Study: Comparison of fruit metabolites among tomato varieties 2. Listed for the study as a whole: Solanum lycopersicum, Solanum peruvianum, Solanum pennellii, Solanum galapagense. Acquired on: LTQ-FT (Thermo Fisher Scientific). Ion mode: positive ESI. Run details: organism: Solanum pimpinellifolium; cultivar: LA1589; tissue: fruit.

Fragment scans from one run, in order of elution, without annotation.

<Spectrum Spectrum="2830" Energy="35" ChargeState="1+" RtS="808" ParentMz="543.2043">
<Mz>525.0309 414.0669 413.0408 381.0994 380.1658 306.2256 252.1026 251.1274 235.1759 234.0969</Mz>
<ab>5 22 12 100 56 4 39 56 17 21</ab>
</Spectrum>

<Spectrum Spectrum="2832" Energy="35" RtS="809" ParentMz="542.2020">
<Mz>413.0694 380.1459 305.1894 251.1588 234.1266</Mz>
<ab>22 100 5 61 26</ab>
</Spectrum>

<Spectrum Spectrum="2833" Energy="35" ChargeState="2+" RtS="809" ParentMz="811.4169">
<Mz>1222.5564 1166.4805 1165.5200 1164.4058 1066.5386 793.7889 788.5309 737.0707 736.4628 728.4161 723.0008 681.0118 680.3090 666.5072</Mz>
<ab>7 5 16 8 7 13 26 100 24 4 16 10 49 11</ab>
</Spectrum>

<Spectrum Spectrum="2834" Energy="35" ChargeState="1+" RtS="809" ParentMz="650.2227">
<Mz>488.0463 470.1641 308.0410</Mz>
<ab>35 5 100</ab>
</Spectrum>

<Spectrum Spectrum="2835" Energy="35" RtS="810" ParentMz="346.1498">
<Mz>184.0689 166.1253</Mz>
<ab>100 4</ab>
</Spectrum>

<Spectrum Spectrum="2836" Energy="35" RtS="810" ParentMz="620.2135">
<Mz>491.1252 470.0709 458.0826 328.9954 308.0695 179.0711</Mz>
<ab>15 6 54 7 100 6</ab>
</Spectrum>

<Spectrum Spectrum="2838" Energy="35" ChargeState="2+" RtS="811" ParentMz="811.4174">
<Mz>1222.5912 1165.5223 1164.5295 1066.4354 794.0323 789.1133 788.3531 736.9294 728.1461 722.8030 680.9697 680.2449 666.2886</Mz>
<ab>6 13 6 6 6 5 15 100 6 8 12 42 10</ab>
</Spectrum>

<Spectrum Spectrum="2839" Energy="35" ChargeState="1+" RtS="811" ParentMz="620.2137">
<Mz>491.0062 470.0831 458.1279 329.0921 308.0590 179.0917</Mz>
<ab>16 6 50 6 100 5</ab>
</Spectrum>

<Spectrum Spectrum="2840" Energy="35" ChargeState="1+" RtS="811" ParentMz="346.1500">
<Mz>184.0675 138.1523</Mz>
<ab>100 4</ab>
</Spectrum>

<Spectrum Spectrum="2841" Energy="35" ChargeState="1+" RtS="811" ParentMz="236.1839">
<Mz>166.1190 86.1005</Mz>
<ab>11 100</ab>
</Spectrum>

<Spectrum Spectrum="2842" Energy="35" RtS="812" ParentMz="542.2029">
<Mz>524.1139 492.0471 413.1306 380.0760 251.1325 234.1382</Mz>
<ab>5 7 25 100 56 27</ab>
</Spectrum>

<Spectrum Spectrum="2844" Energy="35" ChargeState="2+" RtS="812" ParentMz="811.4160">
<Mz>1222.5836 1166.6389 1165.6359 1164.5880 1066.5701 1065.6545 801.9826 793.6860 788.5984 737.1144 736.4295 723.1419 681.0722 680.2863 666.5231</Mz>
<ab>7 4 22 6 7 4 4 7 21 100 21 10 10 51 10</ab>
</Spectrum>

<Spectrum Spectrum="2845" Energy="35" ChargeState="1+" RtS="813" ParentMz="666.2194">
<Mz>648.0703 537.0003 504.0788 470.1808 375.0158 308.1085 197.0348</Mz>
<ab>7 12 59 5 10 100 5</ab>
</Spectrum>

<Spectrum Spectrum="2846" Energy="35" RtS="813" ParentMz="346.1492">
<Mz>184.0596 166.1773 138.1484</Mz>
<ab>100 4 5</ab>
</Spectrum>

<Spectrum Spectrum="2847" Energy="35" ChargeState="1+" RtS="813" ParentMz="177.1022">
<Mz>160.1194</Mz>
<ab>100</ab>
</Spectrum>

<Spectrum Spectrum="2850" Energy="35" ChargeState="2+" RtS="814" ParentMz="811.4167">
<Mz>1166.4700 1165.5219 1164.5481 1066.4897 1065.4089 793.6950 788.4825 736.9512 728.2056 722.8132 680.5816 679.8155 666.3766</Mz>
<ab>4 16 6 6 4 11 21 100 7 10 47 8 13</ab>
</Spectrum>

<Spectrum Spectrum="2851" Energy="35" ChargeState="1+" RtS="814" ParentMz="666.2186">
<Mz>648.1241 537.1207 504.0406 470.1668 375.0569 308.1216 197.1525</Mz>
<ab>5 13 61 6 9 100 5</ab>
</Spectrum>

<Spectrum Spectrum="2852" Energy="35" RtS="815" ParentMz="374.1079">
<Mz>198.0576 180.1647 124.1121</Mz>
<ab>100 8 10</ab>
</Spectrum>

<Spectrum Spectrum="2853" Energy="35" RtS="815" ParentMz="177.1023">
<Mz>160.0954</Mz>
<ab>100</ab>
</Spectrum>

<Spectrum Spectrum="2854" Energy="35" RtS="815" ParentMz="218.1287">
<Mz>208.8663 205.1252 200.0345 194.9331 190.1449 189.0902 188.0500 186.0444 182.1514 177.0826 172.8774 172.0126 171.0857 160.1244 156.1963 146.0177 128.1315</Mz>
<ab>11 7 100 17 18 5 29 22 7 12 7 92 5 11 32 23 14</ab>
</Spectrum>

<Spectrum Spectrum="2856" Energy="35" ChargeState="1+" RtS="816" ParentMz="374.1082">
<Mz>198.0760 180.1421 124.0211</Mz>
<ab>100 7 9</ab>
</Spectrum>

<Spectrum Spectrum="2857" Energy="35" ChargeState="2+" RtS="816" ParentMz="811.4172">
<Mz>1222.5093 1166.5022 1165.5427 1164.5537 1066.4714 1065.4904 793.6679 788.4774 737.8588 737.0099 736.3403 728.2237 722.9761 681.0519 680.2476 666.2690</Mz>
<ab>6 6 16 8 8 5 9 25 5 100 15 6 11 17 48 12</ab>
</Spectrum>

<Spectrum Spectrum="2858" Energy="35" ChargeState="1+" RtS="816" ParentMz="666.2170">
<Mz>537.0656 503.9410 470.0799 374.8936 308.1097 197.1566</Mz>
<ab>9 59 7 8 100 5</ab>
</Spectrum>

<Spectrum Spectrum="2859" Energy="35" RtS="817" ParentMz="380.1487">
<Mz>311.9270 305.1329 251.1354 234.0558</Mz>
<ab>100 6 45 24</ab>
</Spectrum>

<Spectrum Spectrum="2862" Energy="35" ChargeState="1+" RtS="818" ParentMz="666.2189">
<Mz>537.0253 503.9553 470.1968 374.9377 308.0900 197.1571</Mz>
<ab>8 64 5 7 100 4</ab>
</Spectrum>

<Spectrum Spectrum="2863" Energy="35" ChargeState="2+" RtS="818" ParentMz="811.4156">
<Mz>1222.5662 1166.4812 1165.5045 1164.4889 1066.4434 793.9236 793.2834 788.5166 737.4462 736.7626 728.0605 723.5760 722.8190 680.9633 680.2715 666.2115</Mz>
<ab>7 6 18 10 8 8 4 20 33 100 6 5 13 14 47 16</ab>
</Spectrum>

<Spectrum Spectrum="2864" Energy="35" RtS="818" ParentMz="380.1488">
<Mz>311.9404 305.2366 251.1207 234.0830</Mz>
<ab>81 9 100 54</ab>
</Spectrum>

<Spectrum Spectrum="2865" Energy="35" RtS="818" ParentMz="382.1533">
<Mz>313.9348 284.1462 253.1943 236.1457 220.0873 122.1438</Mz>
<ab>12 17 9 5 100 12</ab>
</Spectrum>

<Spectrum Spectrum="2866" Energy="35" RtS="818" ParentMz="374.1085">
<Mz>198.0876 180.1884 124.1129</Mz>
<ab>100 7 11</ab>
</Spectrum>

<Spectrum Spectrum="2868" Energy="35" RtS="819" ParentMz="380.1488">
<Mz>311.9071 305.2494 251.0973 234.0712</Mz>
<ab>45 11 100 54</ab>
</Spectrum>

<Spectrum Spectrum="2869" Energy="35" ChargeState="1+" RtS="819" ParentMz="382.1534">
<Mz>313.9181 284.0884 253.1898 236.1612 220.1062 122.0884</Mz>
<ab>9 18 10 7 100 11</ab>
</Spectrum>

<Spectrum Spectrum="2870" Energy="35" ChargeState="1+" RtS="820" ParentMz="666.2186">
<Mz>537.0235 503.9463 470.1433 374.9018 308.0640 233.0256 197.2103</Mz>
<ab>11 71 5 7 100 4 5</ab>
</Spectrum>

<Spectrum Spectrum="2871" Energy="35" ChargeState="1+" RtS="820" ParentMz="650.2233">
<Mz>488.0060 470.1729 308.0944</Mz>
<ab>40 5 100</ab>
</Spectrum>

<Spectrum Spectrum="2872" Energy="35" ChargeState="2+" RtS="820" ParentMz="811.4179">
<Mz>1222.5172 1165.5417 1164.5286 1066.5703 1065.6321 995.4194 802.1120 794.1567 788.4691 737.4896 736.7430 728.0727 722.9155 680.9766 680.2031 666.3796</Mz>
<ab>10 20 9 11 6 4 5 8 26 30 100 8 21 23 50 16</ab>
</Spectrum>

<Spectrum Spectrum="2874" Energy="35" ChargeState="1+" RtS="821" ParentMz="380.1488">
<Mz>311.9874 305.1643 251.0976 234.1263</Mz>
<ab>25 10 100 55</ab>
</Spectrum>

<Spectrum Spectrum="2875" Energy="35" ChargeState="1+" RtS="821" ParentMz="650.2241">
<Mz>487.9889 470.1630 308.1071</Mz>
<ab>40 4 100</ab>
</Spectrum>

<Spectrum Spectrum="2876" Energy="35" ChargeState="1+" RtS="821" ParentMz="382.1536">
<Mz>313.9783 284.1583 253.1891 236.0514 220.0891 122.0323</Mz>
<ab>15 19 33 17 100 11</ab>
</Spectrum>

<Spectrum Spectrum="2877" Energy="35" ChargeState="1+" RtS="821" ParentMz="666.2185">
<Mz>537.0259 504.0895 470.1550 374.9329 308.0761 197.1570</Mz>
<ab>10 61 5 7 100 5</ab>
</Spectrum>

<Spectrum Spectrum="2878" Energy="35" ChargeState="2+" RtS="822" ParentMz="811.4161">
<Mz>1222.5544 1166.4885 1165.5459 1164.5112 1066.4221 1065.3262 802.1566 793.7401 788.5206 737.4765 736.7873 728.0922 723.4189 722.8012 680.9736 680.2841 666.9000 666.2595</Mz>
<ab>9 6 16 10 8 5 4 11 22 34 100 8 7 14 17 47 5 16</ab>
</Spectrum>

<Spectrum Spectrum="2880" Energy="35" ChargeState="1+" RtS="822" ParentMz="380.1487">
<Mz>312.0400 305.2154 251.0653 234.0444</Mz>
<ab>18 9 100 55</ab>
</Spectrum>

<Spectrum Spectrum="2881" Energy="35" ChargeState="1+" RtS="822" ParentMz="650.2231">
<Mz>488.0479 470.1046 308.1169</Mz>
<ab>43 6 100</ab>
</Spectrum>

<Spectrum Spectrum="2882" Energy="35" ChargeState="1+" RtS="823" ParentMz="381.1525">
<Mz>312.9964 312.1245 306.1161 252.0670 251.0526 235.1892 234.1508</Mz>
<ab>19 8 13 100 48 46 31</ab>
</Spectrum>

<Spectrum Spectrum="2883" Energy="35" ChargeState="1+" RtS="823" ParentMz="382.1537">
<Mz>364.2210 314.0453 307.1785 284.1691 253.0771 252.1670 251.0420 236.0772 235.2718 234.1041 220.1454 122.0582</Mz>
<ab>4 37 10 24 100 16 18 54 11 7 99 13</ab>
</Spectrum>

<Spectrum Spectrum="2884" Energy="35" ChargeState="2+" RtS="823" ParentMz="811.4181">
<Mz>1222.4918 1166.5381 1165.4510 1164.4789 1066.4351 802.0388 793.6107 788.4711 737.4484 736.7606 728.2148 723.5016 722.8087 680.9698 680.2521 666.1762</Mz>
<ab>7 6 16 9 7 4 9 16 27 100 7 5 9 16 48 13</ab>
</Spectrum>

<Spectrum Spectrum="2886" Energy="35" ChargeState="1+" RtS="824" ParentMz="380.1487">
<Mz>311.9702 305.1718 251.0447 234.0863</Mz>
<ab>17 9 100 53</ab>
</Spectrum>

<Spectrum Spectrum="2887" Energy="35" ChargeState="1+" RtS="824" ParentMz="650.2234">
<Mz>487.9884 470.1313 308.1181</Mz>
<ab>40 5 100</ab>
</Spectrum>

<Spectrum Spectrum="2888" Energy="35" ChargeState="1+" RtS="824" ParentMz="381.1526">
<Mz>312.9843 312.0174 306.2042 252.1274 251.0592 235.0485 234.0946</Mz>
<ab>17 7 11 100 49 53 32</ab>
</Spectrum>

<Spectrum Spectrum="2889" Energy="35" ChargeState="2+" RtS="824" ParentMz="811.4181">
<Mz>1222.4990 1166.6150 1165.5386 1164.4506 1066.4937 1065.4277 794.0223 793.2953 788.5370 737.4946 736.7570 728.1740 723.4762 722.8177 680.9760 680.2503 666.1748</Mz>
<ab>7 5 20 7 8 5 8 5 21 29 100 6 4 10 17 50 12</ab>
</Spectrum>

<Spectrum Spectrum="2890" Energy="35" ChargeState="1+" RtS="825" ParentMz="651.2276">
<Mz>489.1388 488.1659 471.0651 470.0879 309.1727 308.0898</Mz>
<ab>53 21 5 4 76 100</ab>
</Spectrum>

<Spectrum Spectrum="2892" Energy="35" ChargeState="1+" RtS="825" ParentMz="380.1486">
<Mz>312.0267 305.2048 251.1124 234.0266</Mz>
<ab>21 10 100 55</ab>
</Spectrum>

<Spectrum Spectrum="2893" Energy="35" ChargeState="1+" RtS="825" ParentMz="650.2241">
<Mz>488.0319 470.1696 308.1306</Mz>
<ab>44 5 100</ab>
</Spectrum>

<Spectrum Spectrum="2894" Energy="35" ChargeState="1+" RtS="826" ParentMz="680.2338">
<Mz>518.0810 517.4476 308.0928 211.1417</Mz>
<ab>100 7 99 6</ab>
</Spectrum>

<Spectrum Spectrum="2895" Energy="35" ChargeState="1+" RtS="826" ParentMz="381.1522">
<Mz>312.9498 312.0626 306.2586 252.1310 251.1663 235.1443 234.0696</Mz>
<ab>35 16 13 100 59 54 38</ab>
</Spectrum>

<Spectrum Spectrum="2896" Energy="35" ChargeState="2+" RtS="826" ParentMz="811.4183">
<Mz>1222.5293 1166.4846 1165.5100 1164.4208 1066.5413 794.1554 793.3543 788.5413 737.5286 736.8265 728.1699 722.9305 681.0037 680.2095 666.2479</Mz>
<ab>8 5 22 8 7 6 5 23 26 100 7 16 17 56 12</ab>
</Spectrum>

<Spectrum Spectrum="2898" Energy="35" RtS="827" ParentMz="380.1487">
<Mz>311.9259 305.1747 251.0881 234.0569</Mz>
<ab>35 10 100 51</ab>
</Spectrum>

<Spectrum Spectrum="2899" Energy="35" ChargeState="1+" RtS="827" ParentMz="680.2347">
<Mz>517.9564 308.1189 211.1681</Mz>
<ab>100 83 7</ab>
</Spectrum>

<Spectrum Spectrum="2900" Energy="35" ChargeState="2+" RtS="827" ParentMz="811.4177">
<Mz>1222.5361 1165.5256 1164.4441 1066.4083 793.5126 788.4341 737.8581 736.9088 722.7724 680.5873 679.9725 666.4092 665.7535</Mz>
<ab>5 20 7 7 12 20 6 100 11 38 18 6 4</ab>
</Spectrum>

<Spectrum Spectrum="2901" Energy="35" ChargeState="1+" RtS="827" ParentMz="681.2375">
<Mz>518.9850 517.9622 309.1807 308.1274 211.2129</Mz>
<ab>100 27 47 67 4</ab>
</Spectrum>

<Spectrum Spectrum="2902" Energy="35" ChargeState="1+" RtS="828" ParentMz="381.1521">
<Mz>312.9721 312.0258 306.3002 252.1326 251.1427 235.0779 234.0595</Mz>
<ab>100 40 13 93 50 46 31</ab>
</Spectrum>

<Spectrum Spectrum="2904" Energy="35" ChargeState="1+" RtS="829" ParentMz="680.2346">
<Mz>517.9799 308.1401 211.2167</Mz>
<ab>100 88 6</ab>
</Spectrum>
